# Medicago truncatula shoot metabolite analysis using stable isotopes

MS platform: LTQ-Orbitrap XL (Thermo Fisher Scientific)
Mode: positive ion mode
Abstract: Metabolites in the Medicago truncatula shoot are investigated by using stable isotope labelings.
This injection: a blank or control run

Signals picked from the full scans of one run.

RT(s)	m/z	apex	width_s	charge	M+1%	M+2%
2718	547.274	1.3e4	86	-	-	-
2719	822.551	3.9e4	494	-	-	-
2719	798.566	3.4e4	541	-	-	-
2719	577.099	1.5e4	12	-	-	-
2719	645.969	1.3e4	24	-	-	-
2719	368.218	1.2e4	27	-	-	-
2719	778.536	1.1e4	17	-	-	-
2721	782.548	4.0e4	29	-	-	-
2721	707.487	2.9e4	270	-	-	-
2721	782.645	2.6e4	102	-	-	-
2721	115.076	1.5e4	132	-	-	-
2721	721.503	1.4e4	102	-	-	-
2721	762.529	1.4e4	17	-	-	-
2723	782.618	2.4e4	72	-	-	-
2723	226.155	1.8e4	17	-	-	-
2723	780.638	1.5e4	114	-	-	-
2723	383.260	1.4e4	19	-	-	-
2723	730.529	1.3e4	21	-	-	-
2723	838.543	1.1e4	16	-	-	-
2724	783.648	3.1e4	235	-	-	-
2724	590.355	1.3e4	64	-	-	-
2724	758.658	1.3e4	31	-	-	-
2724	440.268	1.2e4	28	-	-	-
2724	337.235	1.1e4	9	-	-	-
2726	607.621	3.3e4	325	-	-	-
2726	758.503	2.2e4	60	-	-	-
2726	782.064	1.9e4	29	-	-	-
2726	223.989	1.6e4	118	-	-	-
2728	577.592	2.0e4	141	-	-	-
2728	601.519	1.6e4	53	-	-	-
2728	195.643	1.4e4	369	-	-	-
2728	303.232	1.3e4	7	-	-	-
2728	250.159	1.1e4	16	-	-	-
2730	196.091	1.7e4	91	-	-	-
2730	731.487	1.5e4	166	-	-	-
2730	806.634	1.2e4	31	-	-	-
2730	601.284	1.1e4	24	-	-	-
2731	467.374	2.8e4	530	-	-	-
2731	354.319	1.7e4	69	-	-	-
2731	376.288	1.5e4	33	-	-	-
2731	501.268	1.5e4	46	-	-	-
2731	439.231	1.4e4	70	-	-	-
2731	541.263	1.4e4	21	-	-	-
2731	477.232	1.3e4	17	-	-	-
2733	785.655	3.9e4	375	-	-	-
2733	623.454	2.6e4	31	2	62	-
2733	182.985	1.4e4	14	-	-	-
2733	807.637	1.4e4	21	-	-	-
2733	253.217	1.1e4	14	-	-	-
2735	782.547	3.9e4	9	1	44	-
2735	188.625	1.9e4	621	-	-	-
2735	255.159	1.4e4	40	-	-	-
2735	587.305	1.1e4	14	-	-	-
2735	200.298	1.1e4	14	-	-	-
2737	817.580	2.9e4	278	-	-	-
2737	800.582	2.6e4	159	-	-	-
2737	805.631	1.2e4	19	-	-	-
2737	601.349	1.1e4	26	-	-	-
2738	279.232	3.2e4	392	-	-	-
2738	591.300	1.6e4	75	-	-	-
2738	782.064	1.4e4	14	-	-	-
2740	601.942	1.5e4	24	-	-	-
2740	582.378	1.4e4	187	-	-	-
2740	606.349	1.3e4	16	-	-	-
2740	355.285	1.3e4	26	-	-	-
2740	341.317	1.2e4	9	-	-	-
2742	464.359	1.9e4	181	-	-	-
2742	270.132	1.5e4	38	-	-	-
2742	449.267	1.5e4	44	-	-	-
2742	155.107	1.4e4	77	-	-	-
2742	482.261	1.1e4	19	-	-	-
2742	645.311	1.1e4	12	-	-	-
2744	249.185	3.0e4	10	-	-	-
2744	299.259	2.0e4	19	-	-	-
2744	688.492	1.9e4	87	-	-	-
2744	701.440	1.8e4	322	-	-	-
2744	717.442	1.6e4	163	-	-	-
2744	1456.049	1.5e4	23	-	-	-
2744	334.187	1.4e4	34	-	-	-
2744	478.302	1.4e4	54	-	-	-
2744	369.153	1.2e4	7	-	-	-
2744	707.508	1.2e4	21	-	-	-
2745	759.617	1.6e4	29	-	-	-
2745	467.226	1.4e4	26	-	-	-
2745	508.276	1.4e4	16	-	-	-
2745	762.530	1.1e4	17	-	-	-
2745	171.138	1.1e4	23	-	-	-
2747	788.621	3.2e4	294	-	-	-
2747	782.616	2.4e4	41	-	-	-
2747	436.270	1.5e4	17	-	-	-
2747	876.561	1.5e4	29	-	-	-
2747	522.292	1.2e4	29	-	-	-
2747	337.274	1.2e4	19	-	-	-
2747	431.190	1.1e4	28	-	-	-
2747	323.147	9.7e3	11	-	-	-
2749	301.217	3.1e4	11	-	-	-
2749	200.304	2.2e4	29	-	-	-
2749	629.382	2.0e4	175	-	-	-
2749	517.206	2.0e4	52	-	-	-
2749	758.489	1.6e4	29	-	-	-
2749	838.543	1.5e4	16	-	-	-
2749	439.195	1.4e4	24	-	-	-
2749	274.159	1.4e4	19	-	-	-
2749	769.502	1.3e4	18	-	-	-
2751	552.508	3.6e4	455	-	-	-
2751	601.441	2.7e4	33	-	-	-
2751	761.646	2.5e4	393	-	-	-
2751	781.641	2.1e4	380	-	-	-
2751	853.765	1.3e4	42	-	-	-
2751	568.334	1.2e4	18	-	-	-
2751	375.257	1.1e4	20	-	-	-
2752	672.469	3.0e4	353	-	-	-
2752	578.595	2.5e4	274	-	-	-
2752	577.030	1.5e4	14	-	-	-
2752	621.377	1.4e4	35	-	-	-
2752	189.894	1.1e4	218	-	-	-
2754	782.602	3.0e4	14	1	53	-
2754	782.536	2.8e4	27	-	-	-
2754	786.586	2.4e4	50	-	-	-
2754	759.615	2.0e4	25	-	-	-
2754	771.649	1.7e4	74	-	-	-
2754	671.548	1.6e4	36	-	-	-
2754	157.086	1.5e4	99	-	-	-
2754	758.660	1.4e4	16	-	-	-
2754	480.281	1.1e4	26	-	-	-
2756	806.556	3.0e4	362	-	-	-
2756	271.227	1.9e4	10	-	-	-
2756	746.508	1.8e4	58	-	-	-
2756	524.308	1.4e4	21	-	-	-
2756	111.081	1.3e4	10	-	-	-
2756	434.276	1.2e4	21	-	-	-
2756	711.540	1.1e4	12	-	-	-
2757	579.929	1.9e4	27	-	-	-
2757	273.222	1.5e4	14	-	-	-
2757	374.218	1.5e4	18	-	-	-
2757	631.331	1.2e4	33	-	-	-
2759	719.533	1.7e4	194	-	-	-
2759	287.270	1.4e4	8	-	-	-
2759	643.398	1.1e4	29	-	-	-
2761	577.242	1.4e4	17	-	-	-
2761	154.159	1.2e4	26	-	-	-
2761	298.246	1.2e4	31	-	-	-
2762	316.285	2.7e4	10	-	-	-
2762	579.428	2.5e4	28	-	-	-
2762	577.167	2.1e4	17	-	-	-
2762	708.491	1.7e4	45	-	-	-
2762	816.651	1.7e4	91	-	-	-
2762	141.091	1.5e4	40	-	-	-
2762	322.187	1.3e4	45	-	-	-
2762	590.355	1.3e4	20	-	-	-
2764	771.575	1.5e4	19	-	-	-
2764	417.210	1.5e4	13	-	-	-
2764	587.305	1.4e4	38	-	-	-
2764	435.251	1.3e4	21	-	-	-
2764	495.257	1.3e4	18	-	-	-
2764	445.257	1.0e4	10	-	-	-
2766	784.652	3.7e4	292	-	-	-
2766	715.475	3.1e4	380	-	-	-
2766	859.536	2.8e4	330	-	-	-
2766	427.195	1.8e4	119	-	-	-
2766	313.238	1.5e4	29	-	-	-
2766	654.540	1.4e4	22	-	-	-
2767	757.632	4.0e4	434	-	-	-
2767	675.444	3.2e4	322	-	-	-
2767	557.415	2.9e4	36	-	-	-
2767	851.348	2.9e4	10	-	-	-
2767	200.307	2.5e4	23	-	-	-
2767	189.643	2.5e4	535	-	-	-
2767	854.566	2.2e4	314	-	-	-
2767	188.632	2.0e4	671	-	-	-
2767	779.615	1.9e4	163	-	-	-
2767	739.509	1.7e4	33	-	-	-
2767	598.492	1.4e4	48	-	-	-
2767	172.170	1.4e4	33	-	-	-
2767	273.168	1.3e4	15	-	-	-
2767	250.159	1.2e4	23	-	-	-
2767	686.449	1.2e4	11	-	-	-
2767	469.206	1.2e4	12	-	-	-
2767	577.280	1.2e4	13	-	-	-
2767	807.637	1.2e4	36	-	-	-
2771	722.497	1.6e4	137	-	-	-
2771	383.205	1.4e4	30	-	-	-
2771	314.270	1.2e4	11	-	-	-
2771	526.287	1.2e4	25	-	-	-
2771	137.096	1.1e4	15	-	-	-
2772	357.153	1.8e4	107	-	-	-
2772	319.225	1.7e4	36	-	-	-
2772	689.578	1.5e4	11	-	-	-
2772	513.232	1.4e4	94	-	-	-
2772	878.593	1.4e4	11	-	-	-
2772	592.370	1.3e4	18	-	-	-
2772	266.233	1.2e4	25	-	-	-
2774	613.641	3.6e4	367	-	-	-
2774	730.529	1.9e4	46	-	-	-
2774	851.549	1.5e4	74	-	-	-
2774	397.239	1.4e4	10	-	-	-
2776	787.662	3.1e4	373	-	-	-
2776	849.514	1.9e4	359	-	-	-
2776	434.239	1.6e4	26	-	-	-
2776	631.331	1.5e4	13	-	-	-
